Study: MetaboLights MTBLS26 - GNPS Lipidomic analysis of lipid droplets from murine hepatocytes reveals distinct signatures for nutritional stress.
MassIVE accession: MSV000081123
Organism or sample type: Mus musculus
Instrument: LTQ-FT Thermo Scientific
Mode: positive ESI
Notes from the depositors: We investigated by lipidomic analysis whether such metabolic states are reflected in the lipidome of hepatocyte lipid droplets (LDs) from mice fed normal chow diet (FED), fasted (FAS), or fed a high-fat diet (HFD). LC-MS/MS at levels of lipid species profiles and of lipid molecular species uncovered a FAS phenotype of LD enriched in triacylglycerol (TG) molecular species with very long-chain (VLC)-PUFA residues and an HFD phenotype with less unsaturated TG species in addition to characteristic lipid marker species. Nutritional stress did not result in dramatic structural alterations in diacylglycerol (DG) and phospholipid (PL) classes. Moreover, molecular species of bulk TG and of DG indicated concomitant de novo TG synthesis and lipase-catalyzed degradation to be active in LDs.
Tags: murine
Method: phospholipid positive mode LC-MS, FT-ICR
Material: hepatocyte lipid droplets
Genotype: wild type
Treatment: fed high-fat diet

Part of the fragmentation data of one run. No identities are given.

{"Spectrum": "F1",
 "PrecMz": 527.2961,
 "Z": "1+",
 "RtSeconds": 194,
 "data": [[509.1157, 8589], [508.1942, 1884], [386.2299, 10000], [385.2136, 3032], [312.2699, 435], [294.2063, 334], [181.0178, 618]]}

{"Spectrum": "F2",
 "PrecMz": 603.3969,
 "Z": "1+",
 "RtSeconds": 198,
 "data": [[586.3876, 591], [585.4823, 1135], [584.8041, 896], [545.3206, 10000], [544.2646, 949], [529.4437, 631], [518.4104, 513], [339.2845, 1089], [321.3947, 753], [303.3083, 421], [280.2724, 342], [265.3023, 4993], [247.2356, 1908], [149.1713, 570]]}

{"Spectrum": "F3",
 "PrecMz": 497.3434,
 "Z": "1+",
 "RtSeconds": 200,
 "data": [[479.2818, 10000], [185.0597, 2024], [184.0675, 6987]]}

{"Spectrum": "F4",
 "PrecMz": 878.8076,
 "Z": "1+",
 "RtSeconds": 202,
 "data": [[861.4648, 3635], [605.4899, 6489], [604.5214, 4668], [603.5017, 1105], [579.4363, 10000], [578.4380, 8730], [577.5077, 4004]]}

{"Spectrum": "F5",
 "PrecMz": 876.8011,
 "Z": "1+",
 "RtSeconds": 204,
 "data": [[859.5048, 2678], [603.4542, 5635], [602.5799, 685], [577.4291, 10000], [576.4236, 355]]}

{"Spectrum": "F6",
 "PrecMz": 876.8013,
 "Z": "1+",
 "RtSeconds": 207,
 "data": [[859.5269, 2896], [603.4371, 6416], [602.4633, 558], [577.4336, 10000], [576.4959, 506], [575.4301, 346]]}

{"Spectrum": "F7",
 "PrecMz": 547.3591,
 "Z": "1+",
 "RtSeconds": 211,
 "data": [[529.3334, 4084], [528.3600, 4592], [185.0583, 1012], [184.0888, 10000]]}

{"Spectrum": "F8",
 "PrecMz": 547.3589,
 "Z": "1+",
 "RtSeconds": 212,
 "data": [[529.3249, 4817], [528.3188, 4436], [185.0497, 1183], [184.0669, 10000]]}

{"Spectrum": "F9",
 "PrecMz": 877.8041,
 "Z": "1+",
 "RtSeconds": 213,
 "data": [[860.5178, 2546], [604.4246, 6572], [603.4581, 2554], [578.4194, 10000], [577.4136, 4954], [576.4476, 362]]}

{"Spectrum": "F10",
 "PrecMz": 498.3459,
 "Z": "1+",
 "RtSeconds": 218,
 "data": [[480.2873, 10000], [478.2736, 446], [186.0718, 692], [185.0559, 1052], [184.0700, 1929]]}

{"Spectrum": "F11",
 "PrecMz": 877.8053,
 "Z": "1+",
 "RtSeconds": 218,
 "data": [[860.5435, 1853], [604.4459, 5405], [603.4557, 2529], [578.4061, 10000], [577.4054, 6255]]}

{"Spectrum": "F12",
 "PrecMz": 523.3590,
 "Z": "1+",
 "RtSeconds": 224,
 "data": [[505.3170, 8071], [504.3311, 747], [185.0345, 2379], [184.0374, 10000]]}

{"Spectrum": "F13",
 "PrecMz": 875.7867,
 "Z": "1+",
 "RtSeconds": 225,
 "data": [[858.5805, 8042], [840.6263, 1261], [604.4661, 1686], [603.3983, 986], [602.3953, 5967], [601.4828, 3059], [578.5144, 4341], [577.5720, 2493], [576.4313, 10000], [575.4938, 4021]]}

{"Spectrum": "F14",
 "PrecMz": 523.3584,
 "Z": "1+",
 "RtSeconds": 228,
 "data": [[505.2954, 9067], [504.3527, 410], [185.0544, 2656], [184.0914, 10000]]}

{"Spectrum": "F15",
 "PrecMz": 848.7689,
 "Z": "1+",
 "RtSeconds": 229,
 "data": [[831.5670, 1881], [603.3763, 721], [577.4322, 7622], [576.5139, 336], [575.3855, 10000], [551.4727, 1478], [549.4189, 5449]]}

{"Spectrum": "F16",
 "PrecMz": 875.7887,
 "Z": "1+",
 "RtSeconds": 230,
 "data": [[858.5980, 10000], [847.4504, 344], [840.7158, 1230], [604.5460, 1713], [603.6413, 480], [602.4953, 7329], [601.4283, 3391], [578.4395, 5518], [577.6010, 1931], [576.5266, 7817], [575.4713, 3921], [574.9612, 354], [313.3617, 341]]}

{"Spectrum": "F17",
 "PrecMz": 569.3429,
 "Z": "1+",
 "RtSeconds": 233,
 "data": [[551.2687, 3914], [550.2665, 7866], [509.2238, 368], [185.0760, 701], [184.0798, 10000]]}

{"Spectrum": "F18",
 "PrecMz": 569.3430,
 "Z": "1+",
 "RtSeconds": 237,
 "data": [[551.2896, 4348], [550.2905, 10000], [185.0627, 365], [184.0868, 5908]]}

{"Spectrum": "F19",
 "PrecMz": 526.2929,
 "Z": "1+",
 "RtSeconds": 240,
 "data": [[508.1628, 5952], [507.3762, 2135], [465.1773, 312], [385.1837, 10000], [311.2119, 384], [293.2639, 312], [184.0882, 401], [181.0437, 493]]}

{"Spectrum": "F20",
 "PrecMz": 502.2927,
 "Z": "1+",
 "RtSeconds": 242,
 "data": [[485.1693, 616], [484.1396, 3965], [459.2102, 1588], [441.1738, 1864], [361.1963, 10000], [269.1771, 308]]}

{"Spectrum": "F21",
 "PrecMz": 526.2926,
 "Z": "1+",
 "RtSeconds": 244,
 "data": [[509.3127, 448], [508.1833, 10000], [507.4228, 5820], [483.2422, 525], [465.2639, 604], [464.1964, 313], [385.2211, 8750], [311.1972, 855], [293.2826, 466], [186.1534, 548], [185.0788, 568], [184.1458, 945], [181.0363, 680]]}

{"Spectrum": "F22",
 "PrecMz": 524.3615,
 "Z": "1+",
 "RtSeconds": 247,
 "data": [[506.3262, 10000], [505.4090, 1234], [504.4046, 465], [481.1810, 1184], [463.1476, 2974], [186.0353, 612], [185.0648, 1063], [184.0678, 2372]]}

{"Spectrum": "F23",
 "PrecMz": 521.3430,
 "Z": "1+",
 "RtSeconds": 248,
 "data": [[503.2631, 8130], [502.2807, 10000], [185.0741, 660], [184.0835, 5493]]}

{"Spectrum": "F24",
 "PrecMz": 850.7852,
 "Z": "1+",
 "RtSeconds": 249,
 "data": [[833.9275, 410], [833.2972, 1484], [579.4984, 456], [578.5193, 523], [577.4109, 10000], [576.4426, 1046], [575.4220, 394], [551.4485, 3298], [550.4900, 551]]}

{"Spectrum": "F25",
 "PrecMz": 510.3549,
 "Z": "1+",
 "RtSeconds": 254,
 "data": [[492.2948, 10000], [198.0701, 2830], [184.0452, 3511]]}

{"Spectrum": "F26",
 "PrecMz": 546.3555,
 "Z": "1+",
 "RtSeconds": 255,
 "data": [[529.2136, 5444], [528.3269, 8052], [527.3298, 498], [184.0689, 10000]]}

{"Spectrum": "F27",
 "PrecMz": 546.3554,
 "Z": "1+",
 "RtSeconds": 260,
 "data": [[529.2086, 8076], [528.3457, 10000], [184.0838, 9243]]}

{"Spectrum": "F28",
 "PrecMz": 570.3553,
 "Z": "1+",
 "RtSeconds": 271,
 "data": [[553.2371, 2448], [552.3044, 10000], [184.0599, 2727]]}

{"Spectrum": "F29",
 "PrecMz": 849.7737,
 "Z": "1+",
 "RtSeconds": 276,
 "data": [[832.4686, 2727], [604.5042, 941], [578.4202, 6050], [577.4204, 3728], [576.4574, 10000], [575.4385, 3716], [552.5801, 1111], [551.5252, 779], [550.4017, 4949], [549.3933, 2856]]}

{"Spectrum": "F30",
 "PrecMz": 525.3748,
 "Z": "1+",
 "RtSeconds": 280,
 "data": [[507.3236, 10000], [506.3727, 1650], [185.0691, 1428], [184.0623, 5972]]}

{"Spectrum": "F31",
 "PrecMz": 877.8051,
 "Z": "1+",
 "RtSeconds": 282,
 "data": [[860.5002, 2964], [604.4622, 6719], [603.4699, 3494], [578.4537, 10000], [577.4566, 6304]]}

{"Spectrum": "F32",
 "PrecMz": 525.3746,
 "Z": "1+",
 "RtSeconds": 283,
 "data": [[507.3247, 10000], [506.3467, 3291], [185.0414, 950], [184.0714, 4941]]}

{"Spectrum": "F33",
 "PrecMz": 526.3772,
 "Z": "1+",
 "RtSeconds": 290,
 "data": [[508.3180, 10000], [507.3586, 1788], [506.3424, 428], [465.2151, 1364], [186.0359, 601], [185.0250, 946], [184.0578, 2430]]}

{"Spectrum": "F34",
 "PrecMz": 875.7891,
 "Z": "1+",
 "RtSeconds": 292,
 "data": [[858.7133, 10000], [606.3164, 544], [604.6069, 3860], [603.5324, 1360], [602.3939, 6357], [601.4407, 6152], [578.5061, 5005], [577.3376, 2065], [576.4710, 8774], [575.6035, 4548], [526.1044, 742], [522.4147, 317], [337.2226, 421], [255.1385, 340]]}

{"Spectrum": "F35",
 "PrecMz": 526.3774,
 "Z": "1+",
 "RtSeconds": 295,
 "data": [[508.2971, 10000], [507.3674, 811], [506.3479, 323], [465.1694, 2168], [186.0591, 656], [185.0676, 860], [184.0802, 2024]]}

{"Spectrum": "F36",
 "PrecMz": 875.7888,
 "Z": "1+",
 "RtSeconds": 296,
 "data": [[858.6276, 10000], [840.6635, 1222], [604.3580, 2957], [602.5488, 5547], [601.8704, 1554], [601.3535, 3032], [578.5258, 3315], [577.5822, 1880], [576.4518, 7109], [575.4521, 4482]]}

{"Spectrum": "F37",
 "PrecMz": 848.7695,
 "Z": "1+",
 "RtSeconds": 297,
 "data": [[831.5088, 1298], [603.5089, 728], [577.4398, 6055], [576.4265, 401], [575.4406, 10000], [574.5153, 332], [551.5225, 1918], [549.4113, 5581]]}

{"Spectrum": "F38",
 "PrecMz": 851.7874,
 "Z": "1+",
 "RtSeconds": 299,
 "data": [[834.4759, 889], [578.4379, 10000], [577.4532, 4404], [552.4182, 3433], [551.3798, 2263]]}

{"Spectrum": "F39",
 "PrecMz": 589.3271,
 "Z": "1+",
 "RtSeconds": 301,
 "data": [[579.6000, 602], [572.2995, 5972], [571.5098, 4189], [531.1301, 10000], [528.0875, 867], [521.1683, 1350], [496.1397, 820], [453.4569, 847], [416.6756, 807], [373.3160, 754], [369.0401, 635], [337.3512, 1231], [313.1249, 638], [263.2366, 707]]}

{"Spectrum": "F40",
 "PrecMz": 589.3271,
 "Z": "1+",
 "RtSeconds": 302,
 "data": [[572.4529, 1288], [571.8679, 1176], [571.1838, 622], [552.4023, 551], [544.0842, 831], [531.1226, 10000], [528.2312, 864], [521.0533, 1062], [460.4030, 637], [459.3010, 1384], [339.3190, 461], [334.3161, 828], [305.3243, 627], [277.1841, 966]]}

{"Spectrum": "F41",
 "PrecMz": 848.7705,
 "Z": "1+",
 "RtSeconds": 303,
 "data": [[831.4579, 1659], [603.4267, 609], [577.4188, 6958], [575.3685, 10000], [551.4211, 1755], [549.3953, 5698]]}

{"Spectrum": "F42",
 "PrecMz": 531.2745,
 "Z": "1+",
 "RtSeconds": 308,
 "data": [[469.2270, 747], [411.0642, 9102], [397.1144, 3105], [307.0166, 6147], [279.1653, 1174], [261.1656, 1530], [243.0721, 3191], [237.0970, 1282], [235.0901, 10000], [220.1754, 1044], [199.1945, 718], [171.1113, 549], [151.1166, 599], [133.0742, 5508]]}

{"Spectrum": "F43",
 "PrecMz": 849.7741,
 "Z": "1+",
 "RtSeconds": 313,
 "data": [[832.8973, 662], [832.3225, 2350], [604.4617, 999], [603.4200, 734], [578.4343, 8540], [577.4197, 3120], [576.4249, 10000], [575.4791, 5337], [552.3892, 1707], [551.4557, 895], [550.4404, 4871], [549.4152, 3225]]}

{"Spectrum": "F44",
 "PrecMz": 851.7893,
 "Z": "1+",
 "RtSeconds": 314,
 "data": [[834.4164, 1080], [578.4233, 10000], [577.4569, 5698], [552.4534, 3210], [551.4922, 1906]]}

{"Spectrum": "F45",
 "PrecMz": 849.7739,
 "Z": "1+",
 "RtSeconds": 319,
 "data": [[832.4734, 3264], [781.3310, 574], [604.4924, 1039], [603.5682, 423], [578.4711, 8218], [577.5646, 3782], [576.4279, 10000], [575.4421, 5835], [552.5019, 1592], [551.4203, 724], [550.4162, 6519], [549.4431, 3433]]}

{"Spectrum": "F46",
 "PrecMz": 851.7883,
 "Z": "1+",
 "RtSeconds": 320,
 "data": [[834.4689, 564], [578.4435, 10000], [577.4718, 5552], [552.4600, 2715], [551.4368, 2017]]}

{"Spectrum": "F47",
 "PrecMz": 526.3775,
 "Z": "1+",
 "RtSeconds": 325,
 "data": [[508.3297, 10000], [507.3998, 1307], [506.4267, 437], [465.2183, 5562], [186.0354, 623], [185.0263, 815], [184.0520, 2312]]}

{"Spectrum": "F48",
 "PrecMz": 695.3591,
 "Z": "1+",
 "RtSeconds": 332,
 "data": [[677.5103, 2491], [663.3044, 3418], [662.3835, 3589], [659.4426, 1975], [627.1838, 1267], [576.4232, 2998], [575.5021, 10000], [449.4498, 819], [423.2988, 3577], [422.2693, 880], [421.3337, 5933], [397.4040, 4973], [395.2943, 4302], [184.0400, 9575]]}

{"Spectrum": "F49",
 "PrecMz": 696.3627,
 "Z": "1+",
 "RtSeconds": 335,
 "data": [[679.4097, 1216], [678.4782, 2372], [637.1667, 7441], [628.3320, 704], [577.4315, 10000], [576.5477, 2842], [549.4603, 1525], [425.2999, 1176], [423.3513, 4927], [422.1639, 2096], [416.2613, 735], [397.3139, 4277], [396.2054, 884], [184.1064, 1613]]}

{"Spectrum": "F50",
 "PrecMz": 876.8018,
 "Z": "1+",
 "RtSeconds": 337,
 "data": [[859.9221, 844], [859.4003, 1897], [603.4564, 5562], [602.4673, 485], [577.4257, 10000]]}

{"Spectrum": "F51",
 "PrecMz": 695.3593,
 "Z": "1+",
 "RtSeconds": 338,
 "data": [[677.5853, 1371], [663.0598, 1223], [662.2750, 4482], [627.3898, 6021], [576.5189, 1106], [575.4932, 4644], [422.9952, 1113], [421.2754, 3420], [398.3522, 1180], [397.3326, 1404], [395.3528, 3804], [393.1925, 911], [325.1936, 2778], [184.1312, 10000]]}

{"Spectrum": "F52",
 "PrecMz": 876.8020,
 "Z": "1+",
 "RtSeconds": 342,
 "data": [[859.5704, 2883], [603.4379, 6426], [602.4144, 422], [577.4320, 10000], [576.3553, 366]]}

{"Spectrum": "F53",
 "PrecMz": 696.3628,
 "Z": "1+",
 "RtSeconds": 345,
 "data": [[679.2111, 2466], [678.5102, 889], [638.1985, 562], [637.3124, 3362], [628.2518, 1832], [577.4345, 10000], [576.4977, 1633], [548.4328, 833], [439.3770, 842], [423.2378, 5479], [422.3767, 1505], [397.3118, 4263], [395.2735, 901], [184.0987, 964]]}

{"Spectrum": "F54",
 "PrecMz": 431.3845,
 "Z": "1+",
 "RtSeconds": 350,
 "data": [[385.3711, 673], [362.8807, 740], [343.0479, 832], [243.9586, 10000], [228.1146, 2839], [227.0387, 558], [226.1594, 1273], [209.2027, 1179], [198.2536, 727], [191.2321, 590], [175.1228, 1658], [173.1108, 3760], [163.1700, 1497], [149.0847, 737]]}

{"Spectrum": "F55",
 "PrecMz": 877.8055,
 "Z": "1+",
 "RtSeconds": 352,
 "data": [[860.5485, 3635], [604.4476, 6230], [603.4946, 3926], [578.4622, 10000], [577.4559, 7222]]}

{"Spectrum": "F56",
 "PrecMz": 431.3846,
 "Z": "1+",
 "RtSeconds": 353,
 "data": [[362.7307, 554], [342.9424, 646], [243.9153, 10000], [243.2268, 1584], [228.1478, 3032], [227.1149, 519], [226.1115, 1023], [209.1067, 1270], [198.2021, 530], [191.2206, 859], [181.1279, 631], [175.0540, 1697], [173.1120, 3123], [163.1731, 1326]]}

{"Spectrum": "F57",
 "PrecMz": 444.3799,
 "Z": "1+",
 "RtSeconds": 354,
 "data": [[427.2569, 830], [426.2730, 445], [398.8719, 473], [397.8984, 2120], [376.2114, 10000], [371.4047, 338], [345.3828, 760], [325.2990, 2142], [311.3393, 5952], [285.0368, 309], [247.2292, 560], [188.0260, 1355]]}

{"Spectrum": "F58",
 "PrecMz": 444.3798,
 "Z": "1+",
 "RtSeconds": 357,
 "data": [[427.2645, 425], [408.2283, 455], [399.1761, 433], [376.1519, 10000], [339.2387, 583], [325.2937, 1553], [318.1702, 521], [311.3731, 2458], [188.0938, 1343]]}

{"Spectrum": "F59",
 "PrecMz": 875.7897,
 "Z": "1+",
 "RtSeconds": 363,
 "data": [[858.6135, 10000], [840.7328, 601], [604.4944, 2010], [603.4178, 1429], [602.5656, 7710], [601.4304, 3887], [578.5277, 5669], [577.4733, 2123], [576.4128, 6201], [575.4373, 4011]]}

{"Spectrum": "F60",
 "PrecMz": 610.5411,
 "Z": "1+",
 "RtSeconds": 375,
 "data": [[593.1638, 909], [576.9404, 314], [575.5314, 1246], [370.9368, 607], [354.9826, 10000], [337.2473, 852], [313.3222, 867], [281.0917, 1107], [266.9856, 456], [221.0772, 1082]]}
